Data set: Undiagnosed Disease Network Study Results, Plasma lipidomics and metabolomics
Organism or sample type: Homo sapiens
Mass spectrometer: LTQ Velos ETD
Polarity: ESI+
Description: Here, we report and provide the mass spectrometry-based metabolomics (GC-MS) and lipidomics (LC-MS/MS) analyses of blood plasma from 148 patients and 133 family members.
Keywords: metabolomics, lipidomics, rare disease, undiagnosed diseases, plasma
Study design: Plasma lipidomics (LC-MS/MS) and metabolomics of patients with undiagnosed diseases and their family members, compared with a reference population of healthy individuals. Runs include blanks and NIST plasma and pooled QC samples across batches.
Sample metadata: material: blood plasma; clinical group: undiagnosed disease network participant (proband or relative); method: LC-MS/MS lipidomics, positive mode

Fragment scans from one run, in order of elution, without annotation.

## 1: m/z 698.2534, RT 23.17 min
<147.0656, 9>;
<149.0448, 56>;
<167.0554, 10>;
<207.0323, 15>;
<209.0119, 4>;
<221.0845, 100>;
<225.0429, 73>;
<239.0950, 40>;
<281.0510, 38>;
<295.1033, 28>;
<299.0616, 36>;
<355.0699, 9>;
<369.1222, 11>

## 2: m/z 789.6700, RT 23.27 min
<184.0593, 100>;
<185.0518, 21>;
<186.0951, 7>;
<770.7709, 7>;
<771.7062, 14>

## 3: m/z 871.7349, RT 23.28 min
<250.1166, 13>;
<250.9998, 7>;
<268.0796, 65>;
<269.0937, 11>;
<558.5656, 9>;
<573.5325, 6>;
<674.6793, 6>;
<688.7164, 28>;
<767.3783, 7>;
<787.4780, 49>;
<800.7305, 14>;
<812.6168, 18>;
<813.6812, 100>;
<825.7943, 7>;
<826.7036, 10>;
<852.7772, 13>;
<853.7791, 9>;
<855.0167, 10>

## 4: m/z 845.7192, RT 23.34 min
<184.0286, 100>;
<242.1809, 10>;
<268.1445, 76>;
<269.2435, 16>;
<460.5107, 20>;
<517.9196, 12>;
<576.6443, 15>;
<626.4556, 13>;
<630.4610, 10>;
<631.8129, 12>;
<744.7940, 11>;
<761.5959, 32>;
<787.7308, 71>;
<816.3681, 57>;
<827.7266, 44>;
<836.0200, 10>;
<836.7869, 68>;
<845.7271, 24>

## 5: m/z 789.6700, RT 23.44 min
<184.0729, 100>;
<185.0573, 22>;
<186.0595, 7>;
<770.6920, 5>;
<771.6777, 15>

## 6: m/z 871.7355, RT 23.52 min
<169.9256, 5>;
<183.0292, 6>;
<184.0732, 100>;
<185.0769, 23>;
<186.0777, 9>;
<222.8765, 5>;
<300.2670, 5>;
<307.9690, 5>;
<416.0876, 6>;
<433.7160, 5>;
<455.4976, 6>;
<477.6964, 5>;
<484.4417, 6>;
<535.0828, 6>;
<539.4947, 6>;
<571.4689, 6>;
<688.6305, 9>;
<758.3784, 7>

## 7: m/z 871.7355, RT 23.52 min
<184.0498, 7>;
<688.6897, 21>;
<766.7693, 6>;
<784.6040, 9>;
<787.7250, 26>;
<795.0005, 8>;
<795.8052, 17>;
<800.8416, 4>;
<811.6606, 17>;
<812.6555, 56>;
<813.7266, 100>;
<825.7037, 5>;
<852.5555, 6>;
<853.8808, 5>;
<854.8232, 7>;
<871.7457, 43>

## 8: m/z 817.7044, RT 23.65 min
<184.0351, 100>;
<185.0430, 26>;
<186.0442, 10>;
<774.5520, 5>;
<799.7578, 14>

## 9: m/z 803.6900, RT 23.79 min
<184.0739, 100>;
<185.0735, 21>;
<186.0438, 7>;
<784.7628, 8>;
<785.7468, 18>

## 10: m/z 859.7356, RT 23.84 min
<184.1217, 11>;
<385.4109, 21>;
<386.4157, 19>;
<474.3693, 100>;
<475.4137, 99>;
<718.8088, 5>;
<800.0642, 8>;
<800.8564, 13>;
<801.7225, 7>;
<829.9557, 22>;
<830.7344, 7>;
<841.7847, 50>

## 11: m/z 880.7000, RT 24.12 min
<184.0184, 100>;
<184.9936, 25>;
<186.0161, 6>;
<820.6301, 9>;
<821.6343, 17>

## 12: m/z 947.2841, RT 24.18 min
<96.9493, 9>;
<184.0731, 100>;
<193.2247, 9>;
<267.0598, 9>;
<299.0633, 9>;
<368.1383, 9>;
<502.0937, 9>;
<525.3208, 10>;
<555.1639, 10>;
<645.5457, 26>;
<646.5410, 30>;
<656.6232, 10>;
<661.5331, 15>;
<662.5445, 35>;
<681.6329, 27>;
<805.6374, 12>;
<821.8524, 10>;
<870.9153, 10>
